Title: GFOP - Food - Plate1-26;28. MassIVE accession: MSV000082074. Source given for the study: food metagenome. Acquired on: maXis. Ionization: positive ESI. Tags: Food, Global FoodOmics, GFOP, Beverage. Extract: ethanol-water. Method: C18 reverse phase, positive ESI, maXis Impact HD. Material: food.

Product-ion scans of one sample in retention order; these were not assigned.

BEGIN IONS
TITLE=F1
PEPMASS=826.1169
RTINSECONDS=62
188.0709 228
189.0735 32
203.0522 45
205.0974 133
622.0284 999
623.0314 135
624.0380 22
644.0101 33
END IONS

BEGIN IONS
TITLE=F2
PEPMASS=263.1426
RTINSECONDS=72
86.0981 38
89.0395 20
117.0328 83
135.0437 162
145.0283 169
163.0387 917
164.0419 24
207.0651 999
208.0683 30
END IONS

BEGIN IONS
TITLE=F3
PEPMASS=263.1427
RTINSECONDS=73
86.0983 31
117.0331 42
135.0442 178
145.0288 144
163.0389 999
164.0428 21
207.0653 932
208.0729 24
END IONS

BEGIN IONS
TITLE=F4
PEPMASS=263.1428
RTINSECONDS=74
84.0458 27
86.0970 50
117.0338 49
135.0440 177
145.0284 166
163.0389 999
164.0411 34
207.0656 992
208.0695 27
END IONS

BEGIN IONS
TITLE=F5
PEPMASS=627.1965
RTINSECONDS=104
166.0856 49
222.0363 36
295.1317 45
315.0702 56
333.0742 243
334.0736 57
351.0853 472
352.0833 94
369.0987 38
395.9786 52
477.9914 68
478.9930 57
541.0112 38
542.0109 118
560.0220 62
623.0306 94
624.0342 999
625.0372 186
END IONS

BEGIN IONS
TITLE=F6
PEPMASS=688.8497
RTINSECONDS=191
143.1185 148
155.0807 142
171.0740 199
268.1350 88
381.1777 60
470.2358 145
470.7336 60
518.7626 999
519.2638 453
519.7642 152
547.2756 75
547.7812 57
603.7944 960
604.2987 633
604.7994 220
605.3062 58
625.8090 88
688.8435 76
END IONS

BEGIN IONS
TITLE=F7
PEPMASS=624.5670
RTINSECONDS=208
393.9710 25
455.9869 23
475.9944 26
477.9883 46
540.0051 115
558.0170 38
622.0286 999
623.0315 163
END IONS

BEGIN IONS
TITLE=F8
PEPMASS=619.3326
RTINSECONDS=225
127.0870 41
155.0814 62
289.9408 65
291.9370 36
331.9530 102
351.9605 65
353.9542 43
393.9703 207
395.9660 44
413.9757 129
415.9722 149
455.9867 180
457.9852 53
475.9936 201
477.9885 341
540.0065 999
541.0045 75
558.0169 340
END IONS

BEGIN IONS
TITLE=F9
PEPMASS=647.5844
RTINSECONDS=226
70.0653 287
120.0797 385
127.0837 671
128.0685 716
143.0789 241
155.0789 999
169.1311 818
171.0732 692
226.1136 291
254.1471 266
283.1352 258
325.1809 262
326.1749 300
339.1961 613
367.1925 334
424.2121 406
495.2500 726
647.5806 285
END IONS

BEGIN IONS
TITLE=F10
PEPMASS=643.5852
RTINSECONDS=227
70.0654 260
120.0792 145
127.0847 426
128.0682 348
155.0791 999
169.1303 373
226.1157 274
226.1497 164
254.1451 172
323.2006 257
325.1826 219
351.1957 280
354.2054 164
408.2170 203
451.2566 153
479.2533 461
635.3389 230
643.5829 247
END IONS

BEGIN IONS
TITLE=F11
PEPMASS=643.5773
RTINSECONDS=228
70.0644 305
120.0775 165
127.0829 433
128.0676 352
155.0766 999
169.1289 489
226.1117 241
226.1492 187
252.1263 161
254.1430 255
283.1315 169
323.1977 276
325.1775 176
351.1908 250
451.2538 190
479.2462 352
635.3345 160
643.5785 206
END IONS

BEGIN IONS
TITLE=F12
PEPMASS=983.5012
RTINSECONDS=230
171.0743 156
242.1460 159
257.1216 594
268.1633 131
270.1397 312
291.1613 157
341.1787 266
342.2102 999
343.2131 137
370.2049 596
441.2366 194
469.2320 277
629.3194 153
639.3378 157
890.9517 250
891.2001 122
891.4514 156
983.4972 245
END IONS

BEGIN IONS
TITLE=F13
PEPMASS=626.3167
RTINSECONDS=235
86.0972 44
129.1042 22
136.0751 31
229.1185 24
393.9687 22
456.9930 23
477.9887 30
478.9930 27
540.0071 23
541.0064 101
542.0075 23
559.0195 44
622.0285 55
623.0310 999
624.0316 241
END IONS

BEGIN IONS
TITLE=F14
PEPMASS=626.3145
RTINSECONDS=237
86.0972 23
129.1024 26
136.0766 30
156.0769 21
393.9673 21
416.9706 21
456.9882 21
476.9995 35
477.9872 25
478.9924 44
540.0040 30
541.0093 108
542.0108 26
559.0251 37
622.0300 60
623.0302 999
624.0328 271
END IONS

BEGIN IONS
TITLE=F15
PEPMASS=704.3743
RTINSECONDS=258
86.0976 613
110.0701 303
120.0820 680
129.1036 638
133.0620 310
136.0750 348
183.1495 466
187.1067 313
211.1465 463
215.1397 290
312.1934 332
343.1988 887
347.0972 999
471.1498 428
522.2756 294
612.3155 409
644.0038 607
677.8661 441
END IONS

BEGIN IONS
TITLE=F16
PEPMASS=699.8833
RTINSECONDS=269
86.0971 211
135.0440 103
155.1177 109
183.1134 122
200.1396 999
201.1430 148
203.0709 70
228.1333 535
229.1350 90
242.1502 119
246.1552 51
313.1888 78
341.2183 254
342.2216 97
359.2407 113
488.2827 91
617.3240 123
618.3287 53
END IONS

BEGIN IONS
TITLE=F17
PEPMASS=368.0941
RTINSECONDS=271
98.9777 122
110.9757 55
116.9871 32
124.9907 81
135.0443 999
136.0488 56
143.0033 67
158.9974 172
170.9933 47
177.0060 61
182.9944 69
185.0134 60
201.0068 129
203.0204 61
203.0689 32
219.0173 211
237.0228 66
345.0425 44
END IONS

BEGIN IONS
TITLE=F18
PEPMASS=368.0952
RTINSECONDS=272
98.9760 63
110.9749 34
116.9887 45
124.9921 82
135.0438 999
136.0488 98
143.0014 105
158.9963 145
161.0131 64
177.0083 97
182.9928 35
185.0122 87
201.0061 104
219.0160 141
237.0279 36
END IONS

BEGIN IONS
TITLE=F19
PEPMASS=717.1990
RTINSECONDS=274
120.0818 19
129.1039 18
136.0736 19
141.1036 19
203.0671 22
317.1474 22
347.0945 120
348.1039 25
363.0556 33
381.0643 20
392.0896 32
485.1245 29
487.1402 37
555.1467 19
717.2004 999
END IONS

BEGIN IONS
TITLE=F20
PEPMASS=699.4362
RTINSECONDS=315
229.0760 26
247.0884 22
333.1734 22
351.1849 54
353.2318 22
369.1946 999
370.1974 245
371.1960 44
387.2050 449
388.2089 79
410.2216 23
699.4384 103
END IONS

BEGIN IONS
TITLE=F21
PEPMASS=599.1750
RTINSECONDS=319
162.0270 86
227.0472 46
367.1003 999
368.1010 121
599.1705 949
END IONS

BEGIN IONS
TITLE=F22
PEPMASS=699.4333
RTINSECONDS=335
351.2155 60
353.2326 424
354.2347 92
369.1943 534
370.1989 148
387.2055 999
388.2098 255
699.4261 93
END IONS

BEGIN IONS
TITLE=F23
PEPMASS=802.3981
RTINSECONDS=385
154.0261 23
220.0367 137
250.0497 29
268.0586 26
304.0776 22
337.2737 999
338.2762 219
339.2798 39
353.1970 20
556.3008 81
557.3192 33
END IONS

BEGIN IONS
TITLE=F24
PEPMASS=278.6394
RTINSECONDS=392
86.0979 137
104.1077 463
112.9913 322
118.9204 132
124.9999 336
131.0016 161
136.9318 389
154.9414 212
162.9461 407
166.0625 115
172.9513 89
180.9572 329
184.0727 999
192.9585 131
198.9678 191
210.9690 118
216.9782 114
240.0967 81
END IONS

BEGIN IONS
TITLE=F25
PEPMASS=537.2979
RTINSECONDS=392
86.0979 52
104.1076 435
146.9810 180
184.0732 76
240.0988 45
279.1408 25
317.1785 87
335.1904 42
335.2581 136
453.1712 43
471.1821 79
481.2321 999
482.2374 142
500.3135 135
501.3180 34
507.7618 28
508.2639 31
537.2977 70
END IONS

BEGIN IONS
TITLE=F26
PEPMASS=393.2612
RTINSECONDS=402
197.0114 39
272.0581 51
307.1651 47
333.1793 58
351.1826 138
353.1707 123
354.1702 43
357.2005 100
369.1903 147
370.1944 55
393.2611 999
END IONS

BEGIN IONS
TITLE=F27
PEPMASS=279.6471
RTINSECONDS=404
86.0978 216
98.9856 75
104.1075 241
110.9763 92
112.9911 178
118.9204 150
124.9998 716
136.9310 364
139.0315 94
154.9412 132
162.9460 297
166.0632 212
180.9568 286
181.0254 169
184.0730 999
192.9576 70
198.9669 163
240.0984 300
END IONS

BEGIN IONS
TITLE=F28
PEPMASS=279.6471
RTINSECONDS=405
86.0978 225
93.0706 97
104.1081 197
110.9754 124
112.9915 170
118.9203 125
124.9994 873
131.0020 103
135.9236 93
136.9310 332
154.9416 212
162.9466 345
166.0625 335
180.9585 343
181.0257 145
184.0734 999
198.9676 128
240.1003 351
END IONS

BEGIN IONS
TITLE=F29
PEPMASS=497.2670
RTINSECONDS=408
120.9671 71
184.0742 62
192.9583 43
195.0033 158
210.9671 44
319.1953 61
337.2036 102
337.2740 348
338.2761 70
377.2707 53
399.1609 38
439.2238 129
455.1868 265
456.1889 102
457.2328 999
458.2350 164
473.1968 768
474.2018 200
END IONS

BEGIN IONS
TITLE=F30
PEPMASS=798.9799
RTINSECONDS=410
104.1076 999
105.1103 51
184.0738 165
337.2750 66
473.1957 66
483.2475 167
502.3305 194
509.7754 120
510.2777 67
520.3384 168
521.3420 56
539.3127 578
539.8157 318
540.3195 127
542.3219 183
543.3226 51
558.2892 47
798.9788 357
END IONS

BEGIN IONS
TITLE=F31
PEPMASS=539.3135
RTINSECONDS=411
86.0978 50
104.1077 392
146.9818 176
184.0733 103
240.0997 31
319.1952 32
337.2052 52
337.2737 157
338.2773 31
455.1877 28
473.1972 79
483.2486 999
484.2529 152
502.2616 26
502.3284 107
503.3355 30
509.7754 39
539.3146 64
END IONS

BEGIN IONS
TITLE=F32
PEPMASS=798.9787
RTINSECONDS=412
104.1076 999
105.1101 71
184.0732 119
337.2743 66
473.1958 50
483.2480 431
484.2521 97
502.3315 166
509.7773 113
510.2784 61
520.3403 193
539.3135 506
539.8139 311
540.3184 87
542.3220 332
543.3278 97
558.2903 49
798.9793 310
END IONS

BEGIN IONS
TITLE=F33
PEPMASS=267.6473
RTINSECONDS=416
86.0977 202
104.1076 373
112.9920 260
118.9202 443
124.9994 938
135.9231 195
136.9323 741
139.0329 133
154.9421 337
162.9468 734
166.0626 230
172.9532 174
180.9572 582
181.0293 210
184.0731 999
198.9680 416
210.9683 124
240.1003 413
END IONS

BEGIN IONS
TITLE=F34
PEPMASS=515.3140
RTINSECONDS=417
86.0971 92
95.0896 32
104.1079 234
125.0014 62
146.9815 682
162.9438 29
181.0270 34
184.0735 999
203.0441 32
240.0992 118
257.2502 67
313.2744 782
314.2775 110
337.2710 30
459.2487 404
460.2464 49
502.3308 59
515.3186 39
END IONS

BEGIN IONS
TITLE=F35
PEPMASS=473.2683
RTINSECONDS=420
120.9649 68
136.9329 60
154.9394 35
176.9922 27
195.0036 130
228.9799 28
239.2381 36
308.9468 82
313.2743 391
314.2757 44
353.2636 39
415.2256 143
431.1908 51
433.2345 999
434.2395 61
449.1989 162
450.2036 33
END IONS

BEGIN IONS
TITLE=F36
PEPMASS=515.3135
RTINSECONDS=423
86.0973 45
104.1076 390
146.9819 173
162.9465 28
180.9579 23
184.0737 52
240.0985 24
313.2737 249
314.2782 38
415.2213 24
449.1972 27
459.2484 999
460.2516 148
478.2611 26
478.3298 117
479.3321 32
485.7759 40
515.3129 49
END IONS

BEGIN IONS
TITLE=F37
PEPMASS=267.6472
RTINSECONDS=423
86.0975 192
104.1074 709
112.9919 412
118.9208 347
125.0002 233
131.0023 191
135.9240 100
136.9302 470
139.0318 123
154.9424 287
162.9464 520
166.0621 90
180.9566 419
184.0724 999
192.9575 162
198.9682 232
210.9696 110
216.9790 85
END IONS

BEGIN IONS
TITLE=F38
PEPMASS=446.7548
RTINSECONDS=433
104.1076 402
131.0009 240
156.0382 336
158.0393 404
167.0478 417
184.0736 999
192.9558 257
210.9691 208
240.1044 357
272.1527 252
278.1471 567
281.1550 719
290.1669 973
296.0577 353
319.1928 265
321.2119 276
339.2187 483
340.2222 205
END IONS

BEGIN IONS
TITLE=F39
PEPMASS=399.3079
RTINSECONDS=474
306.2795 101
307.2829 77
399.3084 999
END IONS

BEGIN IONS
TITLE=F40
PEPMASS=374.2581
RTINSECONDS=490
81.0709 55
91.0555 46
95.0859 43
109.1011 63
112.9907 58
123.1185 39
131.0010 436
149.0122 197
197.1204 133
206.1223 44
223.0477 57
263.2338 85
319.1947 738
320.1989 110
337.2052 999
337.2729 75
338.2096 195
341.1986 45
END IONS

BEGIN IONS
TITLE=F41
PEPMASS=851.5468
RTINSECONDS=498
184.0737 108
571.3034 79
849.5369 55
851.5481 999
END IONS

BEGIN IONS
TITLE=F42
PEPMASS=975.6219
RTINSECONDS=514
253.1815 42
261.2209 60
277.2148 40
279.2318 298
297.2458 57
337.2745 999
338.2771 208
351.2513 59
353.2673 476
354.2734 127
371.2838 148
372.2810 53
615.5010 253
616.5009 132
631.4926 53
633.5063 458
634.5159 195
635.5142 48
END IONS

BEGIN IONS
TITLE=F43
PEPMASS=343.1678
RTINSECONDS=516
107.0878 50
131.0847 60
145.0081 79
147.0038 70
163.0183 44
199.0550 54
227.0847 68
229.0886 48
297.1636 999
298.1680 142
299.1638 346
325.1604 236
327.1599 106
337.1991 47
343.1700 215
END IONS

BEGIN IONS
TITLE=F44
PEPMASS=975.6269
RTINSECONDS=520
243.2073 60
261.2235 72
279.2331 136
337.2734 999
338.2770 207
339.2781 62
351.2540 59
353.2694 643
354.2737 144
371.2762 181
372.2900 59
615.5035 278
616.5065 107
633.5036 320
634.5132 228
971.5859 249
972.5923 238
973.6026 100
END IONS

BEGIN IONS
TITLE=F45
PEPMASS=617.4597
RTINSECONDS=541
289.9443 57
329.9553 32
331.9546 98
351.9581 64
352.9436 37
373.9673 35
391.9753 33
393.9702 161
395.9622 38
413.9756 97
415.9718 95
455.9868 202
457.9791 56
475.9937 211
477.9885 317
540.0070 844
558.0176 319
617.4601 999
END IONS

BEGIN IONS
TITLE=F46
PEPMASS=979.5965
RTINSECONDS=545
337.2753 17
339.2849 13
683.3608 33
699.3635 19
700.3616 15
977.5736 28
979.5965 999
END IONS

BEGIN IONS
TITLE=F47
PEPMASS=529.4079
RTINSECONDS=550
529.4094 999
END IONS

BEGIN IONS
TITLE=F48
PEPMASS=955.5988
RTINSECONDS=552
161.1328 43
179.1440 189
259.2027 42
277.2169 387
278.2186 112
295.2256 80
333.2396 37
337.2740 822
338.2787 97
351.2548 766
352.2540 193
353.2613 53
613.4819 999
614.4856 532
615.4894 87
631.4940 73
632.5018 49
953.5789 50
END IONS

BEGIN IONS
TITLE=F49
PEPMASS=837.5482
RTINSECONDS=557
135.1182 21
239.2367 63
265.2552 55
313.2712 39
577.5189 999
578.5229 450
579.5258 105
833.5292 23
834.5449 69
835.5541 161
END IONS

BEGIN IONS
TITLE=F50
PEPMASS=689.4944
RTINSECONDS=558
282.2769 45
337.2335 47
351.2145 48
391.2422 36
393.2579 33
549.4889 40
686.4618 39
687.4796 653
689.4953 999
END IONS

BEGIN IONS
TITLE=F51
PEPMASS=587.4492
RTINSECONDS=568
253.1465 43
558.0168 118
587.4503 999
END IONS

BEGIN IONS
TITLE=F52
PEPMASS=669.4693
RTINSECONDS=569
317.2112 66
339.1898 35
575.5134 39
666.4979 190
667.4720 62
669.4696 999
END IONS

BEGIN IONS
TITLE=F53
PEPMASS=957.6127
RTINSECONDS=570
97.0304 59
184.0730 69
261.2180 107
262.2252 60
279.2322 258
280.2365 70
335.2555 119
337.2736 999
338.2780 309
353.2676 556
354.2693 111
615.5006 525
616.4872 83
777.5504 92
953.5807 306
954.5858 344
955.5922 289
957.6076 81
END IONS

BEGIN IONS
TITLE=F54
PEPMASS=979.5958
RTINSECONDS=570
577.5238 58
806.5605 34
979.5931 999
END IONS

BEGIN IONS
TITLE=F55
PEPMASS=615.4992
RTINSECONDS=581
95.0877 61
109.1028 56
131.0862 53
145.0975 86
149.1324 59
161.1328 61
189.1646 73
233.2235 71
245.2214 62
259.2066 58
301.2522 66
505.4392 58
523.4509 102
541.4633 104
597.4872 161
598.4777 62
599.4940 66
615.4951 999
END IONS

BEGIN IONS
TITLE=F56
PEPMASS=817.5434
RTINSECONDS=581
184.0729 999
185.0754 61
521.3085 39
537.3023 61
631.5656 156
632.5679 48
814.6335 105
815.6364 48
817.5433 669
END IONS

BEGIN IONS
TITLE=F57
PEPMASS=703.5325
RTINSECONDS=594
247.2422 24
265.2491 29
337.2712 36
339.2895 23
522.4927 47
602.5267 34
603.5367 104
604.5459 53
671.4874 81
699.9765 84
700.4774 46
703.5319 999
END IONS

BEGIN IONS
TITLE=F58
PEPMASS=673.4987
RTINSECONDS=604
184.0729 380
185.0738 35
335.2139 81
337.2362 132
575.5046 62
576.5078 50
577.5163 70
671.4847 549
673.5004 999
END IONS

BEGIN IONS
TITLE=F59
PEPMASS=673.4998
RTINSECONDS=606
184.0725 396
337.2377 47
375.2474 47
575.5034 55
576.5033 85
577.5175 65
671.4871 999
673.4998 386
END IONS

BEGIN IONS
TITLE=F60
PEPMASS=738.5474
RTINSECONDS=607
120.9639 7
184.0734 281
185.0748 33
304.2627 23
306.2800 146
307.2799 34
308.2960 9
337.2741 9
399.1900 9
433.2376 13
455.2185 10
601.5199 29
603.5273 9
735.4575 105
735.5703 22
736.4598 29
736.5735 10
738.5489 999
END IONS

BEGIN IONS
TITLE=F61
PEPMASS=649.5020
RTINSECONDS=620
313.2711 43
335.2255 38
337.2326 174
338.2466 41
393.2686 63
647.4800 257
649.5010 999
END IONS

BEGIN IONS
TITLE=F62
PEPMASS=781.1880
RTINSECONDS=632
146.9831 39
184.0734 999
185.0762 41
355.0712 23
599.4992 27
723.4935 23
781.1866 210
END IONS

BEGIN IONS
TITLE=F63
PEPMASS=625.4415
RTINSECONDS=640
393.9706 24
455.9861 23
475.9920 27
477.9893 45
540.0060 125
541.0089 26
558.0165 47
622.0284 999
623.0312 240
625.4387 22
END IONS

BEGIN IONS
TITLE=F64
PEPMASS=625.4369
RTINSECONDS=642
393.9698 28
455.9857 26
475.9927 32
477.9887 44
540.0064 125
541.0087 21
558.0188 47
622.0287 999
623.0323 240
END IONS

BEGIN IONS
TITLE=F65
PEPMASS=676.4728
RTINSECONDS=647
149.1291 76
239.2354 50
575.5043 121
577.5225 57
676.4742 999
END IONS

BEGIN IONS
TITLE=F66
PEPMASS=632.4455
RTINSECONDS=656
585.5327 102
629.4323 46
632.4456 999
END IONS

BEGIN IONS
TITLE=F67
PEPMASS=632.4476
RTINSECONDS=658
631.5403 88
632.4472 999
END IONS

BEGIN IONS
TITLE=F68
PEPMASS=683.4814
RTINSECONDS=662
682.7833 207
683.1140 168
683.4819 999
END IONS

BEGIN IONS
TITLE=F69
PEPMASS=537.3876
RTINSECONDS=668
281.2977 61
282.2820 313
283.2868 110
363.7888 57
381.8020 55
408.7905 62
426.7936 56
453.7869 61
537.3891 999
END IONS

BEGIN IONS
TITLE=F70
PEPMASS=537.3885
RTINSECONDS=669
282.2788 218
336.8094 64
381.8011 51
426.8002 76
537.3873 999
END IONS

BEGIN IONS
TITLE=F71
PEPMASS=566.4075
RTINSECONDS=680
90.9777 33
282.2840 62
310.3120 94
563.3782 66
566.4097 999
END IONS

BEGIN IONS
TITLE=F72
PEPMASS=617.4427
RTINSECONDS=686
413.9722 101
415.9688 54
475.9936 155
477.9900 174
540.0054 464
558.0167 153
615.5754 122
617.4425 999
END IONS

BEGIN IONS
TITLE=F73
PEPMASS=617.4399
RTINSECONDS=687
333.9467 72
391.9723 82
393.9739 130
413.9772 106
415.9748 102
455.9844 73
457.9815 96
475.9965 235
477.9918 265
540.0052 621
558.0196 306
614.4166 76
615.5731 154
617.4424 999
END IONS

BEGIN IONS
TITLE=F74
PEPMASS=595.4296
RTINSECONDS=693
158.9641 77
595.4301 999
END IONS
